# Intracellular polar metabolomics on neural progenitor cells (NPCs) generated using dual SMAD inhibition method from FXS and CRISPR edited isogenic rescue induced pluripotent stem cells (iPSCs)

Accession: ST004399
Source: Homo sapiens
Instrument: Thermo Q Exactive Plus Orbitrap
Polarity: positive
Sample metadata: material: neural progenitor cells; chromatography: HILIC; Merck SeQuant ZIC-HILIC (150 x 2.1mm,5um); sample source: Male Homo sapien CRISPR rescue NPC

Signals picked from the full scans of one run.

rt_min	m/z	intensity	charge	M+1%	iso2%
3.21	104.071	1.5e6	-	-	-
3.28	122.081	9.6e6	-	-	-
3.28	365.157	8.4e5	-	-	-
3.30	125.071	1.7e6	-	-	-
3.35	88.076	4.7e6	-	-	-
3.35	148.043	9.1e5	1	7	-
3.45	178.122	3.4e7	1	12	-
3.54	118.086	1.2e7	-	-	-
3.54	246.170	2.0e6	1	13	-
3.54	126.055	1.0e6	-	-	-
3.54	130.159	1.0e6	-	-	-
3.57	125.071	2.0e6	-	-	-
3.57	121.040	1.1e6	1	9	-
3.59	74.097	2.0e6	-	-	-
3.64	121.040	1.4e6	1	7	-
3.66	139.050	8.8e5	-	-	-
3.69	113.108	1.4e6	-	-	-
3.73	170.081	4.8e7	1	9	1
3.73	152.070	8.2e6	1	9	-
3.73	271.074	6.3e6	1	13	5
3.73	134.060	1.5e6	1	7	-
3.76	104.071	1.4e6	-	-	-
3.78	86.097	1.6e6	-	-	-
3.78	126.055	1.1e6	-	-	-
3.83	74.097	2.1e6	-	-	-
3.88	150.055	1.3e6	-	-	-
3.88	168.065	1.1e6	1	11	-
3.97	88.076	4.8e6	-	-	-
4.00	232.154	1.9e7	1	12	-
4.00	125.071	2.0e6	-	-	-
4.02	113.108	1.7e6	-	-	-
4.02	150.112	9.8e5	-	-	-
4.12	126.055	1.2e6	-	-	-
4.17	144.982	4.5e6	-	-	-
4.17	650.395	2.6e6	-	-	-
4.17	694.421	2.5e6	-	-	-
4.17	672.408	2.4e6	-	-	-
4.17	628.382	2.4e6	-	-	-
4.17	125.071	2.1e6	-	-	-
4.17	146.980	2.1e6	-	-	-
4.17	606.369	2.0e6	-	-	-
4.17	276.195	1.4e6	1	18	-
4.19	72.081	1.0e6	-	-	-
4.21	134.027	1.1e6	-	-	-
4.24	104.107	7.7e6	-	-	-
4.26	168.069	2.5e6	-	-	-
4.28	134.027	1.9e6	1	6	-
4.28	114.066	1.3e6	-	-	-
4.28	88.022	8.7e5	-	-	-
4.31	74.097	3.0e6	-	-	-
4.31	159.149	8.9e5	-	-	-
4.40	104.107	9.2e6	-	-	-
4.40	124.087	3.5e6	-	-	-
4.40	125.071	2.5e6	-	-	-
4.43	127.123	2.3e6	1	9	-
4.43	90.055	1.8e6	-	-	-
4.43	206.025	1.0e6	-	-	-
4.45	220.118	1.6e8	1	10	1
4.45	242.100	1.8e7	1	9	1
4.45	202.107	9.2e6	-	-	-
4.45	126.055	1.3e6	1	9	-
4.47	136.062	1.6e7	1	5	-
4.47	184.097	2.6e6	1	11	-
4.50	220.107	1.1e6	-	-	-
4.52	258.074	1.3e6	-	-	-
4.52	245.095	1.0e6	1	16	-
4.52	203.111	9.3e5	1	11	-
4.55	114.066	1.4e6	-	-	-
4.55	130.159	9.7e5	-	-	-
4.57	90.055	1.3e6	-	-	-
4.64	137.046	3.4e6	1	6	-
4.66	114.066	1.8e6	-	-	-
4.71	218.139	2.4e6	1	11	-
4.71	144.982	9.1e5	-	-	-
4.71	86.061	8.4e5	-	-	-
4.74	114.066	1.7e6	1	6	-
4.74	140.118	1.0e6	-	-	-
4.83	166.086	2.8e7	1	10	-
4.83	120.081	2.7e7	1	9	-
4.83	88.076	6.8e6	-	-	-
4.83	103.055	1.8e6	1	9	-
4.83	234.077	1.6e6	1	7	6
4.83	118.065	8.7e5	1	9	-
4.88	113.108	2.4e6	-	-	-
4.90	126.055	1.3e6	-	-	-
4.93	88.076	8.6e6	1	5	-
4.97	125.071	2.3e6	-	-	-
4.97	139.098	9.3e5	1	7	-
5.07	113.108	2.8e6	-	-	-
5.07	138.103	1.5e6	-	-	-
5.07	90.092	1.4e6	-	-	-
5.09	126.055	1.3e6	-	-	-
5.09	144.982	1.1e6	-	-	-
5.09	111.092	8.8e5	-	-	-
5.12	112.051	1.0e7	1	5	4
5.17	105.103	5.2e6	1	5	-
5.17	113.107	2.5e6	-	-	-
5.17	72.081	1.9e6	-	-	-
5.19	122.081	8.5e6	-	-	-
5.19	95.061	1.0e6	1	7	-
5.21	140.118	1.2e6	1	10	-
5.24	104.119	1.2e6	-	-	-
5.26	104.071	1.5e6	-	-	-
5.31	171.113	3.2e6	-	-	-
5.33	132.102	2.3e7	1	7	-
5.33	126.055	1.3e6	-	-	-
5.36	86.097	1.1e7	1	6	-
5.36	74.097	5.2e6	1	6	-
5.36	123.055	3.9e6	-	-	-
5.36	250.051	2.0e6	-	-	-
5.36	194.102	1.7e6	-	-	-
5.36	115.087	1.1e6	-	-	-
5.36	156.042	1.0e6	-	-	-
5.38	342.216	1.1e6	1	8	-
5.38	327.206	9.4e5	1	18	-
5.45	110.071	1.3e6	-	-	-
5.45	219.097	9.7e5	-	-	-
5.47	204.123	2.5e7	1	10	-
5.47	198.087	2.1e7	1	9	-
5.47	277.061	1.6e7	1	8	7
5.47	515.160	3.9e6	1	23	-
5.47	450.193	2.1e6	-	-	-
5.47	174.149	8.8e5	-	-	-
5.52	284.163	6.1e6	-	-	-
5.54	240.104	6.4e6	-	-	-
5.54	99.091	9.8e5	-	-	-
5.57	239.106	1.3e9	1	8	4
5.57	477.204	2.6e8	1	19	8
5.57	715.302	1.2e7	1	35	19
5.57	953.400	2.9e6	1	42	27
5.57	131.118	1.7e6	-	-	-
5.59	152.037	9.5e5	-	-	-
5.62	239.126	2.4e6	-	-	-
5.62	239.082	1.7e6	-	-	-
5.62	477.168	1.6e6	-	-	-
5.62	239.226	1.3e6	-	-	-
5.64	241.109	9.3e6	1	10	6
5.64	239.118	8.8e6	-	-	-
5.64	239.116	6.2e6	-	-	-
5.64	370.200	2.4e6	1	16	-
5.64	239.144	1.7e6	-	-	-
5.66	86.097	9.0e6	-	-	-
5.66	239.089	3.6e6	-	-	-
5.66	150.058	1.7e6	-	-	-
5.66	99.091	1.2e6	-	-	-
5.71	119.090	2.4e6	1	13	-
5.76	86.097	6.7e6	-	-	-
5.78	118.086	3.8e7	-	-	-
5.78	150.058	7.0e6	1	6	-
5.78	105.102	1.6e6	-	-	-
5.78	975.382	1.2e6	-	-	-
5.78	104.053	9.6e5	-	-	-
5.78	388.156	9.3e5	-	-	-
5.80	737.284	4.0e6	1	30	16
5.80	133.032	2.9e6	1	6	-
5.83	499.186	5.3e6	1	19	9
5.83	343.200	4.8e6	1	12	-
5.83	188.070	2.5e6	1	14	-
5.83	147.113	2.0e6	-	-	-
5.83	342.216	1.5e6	1	13	10
5.83	130.159	1.2e6	1	14	-
5.83	327.205	1.1e6	1	11	-
5.85	360.179	3.6e6	1	14	5
5.85	203.139	1.7e6	1	10	-
5.85	205.097	1.3e6	1	13	-
5.85	332.331	1.1e6	1	23	-
5.87	261.087	7.2e6	-	-	-
5.90	88.076	6.4e6	-	-	-
5.99	139.050	3.6e6	1	6	-
6.02	88.076	6.8e6	-	-	-
6.02	131.118	3.1e6	1	6	-
6.02	250.051	2.5e6	-	-	-
6.02	147.113	2.2e6	1	7	-
6.04	171.113	2.9e6	1	11	-
6.04	112.051	1.7e6	1	6	-
6.11	115.087	1.2e6	-	-	-
6.14	74.097	5.8e6	-	-	-
6.14	104.107	4.6e6	-	-	-
6.14	125.071	2.0e6	-	-	-
6.14	72.081	1.8e6	-	-	-
6.14	127.123	1.4e6	1	8	-
6.16	88.076	7.5e6	-	-	-
6.16	113.108	3.0e6	-	-	-
6.16	104.118	1.6e6	-	-	-
6.16	87.092	1.0e6	-	-	-
6.16	115.123	8.7e5	1	7	-
6.18	282.119	1.1e6	1	16	-
6.26	115.087	1.1e6	-	-	-
6.28	104.118	1.6e6	-	-	-
6.28	87.092	1.0e6	-	-	-
6.33	123.040	1.3e6	-	-	-
6.35	126.055	1.2e6	1	10	19
6.35	111.092	9.1e5	-	-	-
6.38	189.123	2.5e7	1	9	-
6.38	72.081	1.0e7	-	-	-
6.38	127.050	3.8e6	1	6	-
6.38	113.107	3.1e6	-	-	-
6.38	131.118	2.3e6	-	-	-
6.38	125.071	2.1e6	-	-	-
6.38	115.087	1.4e6	-	-	-
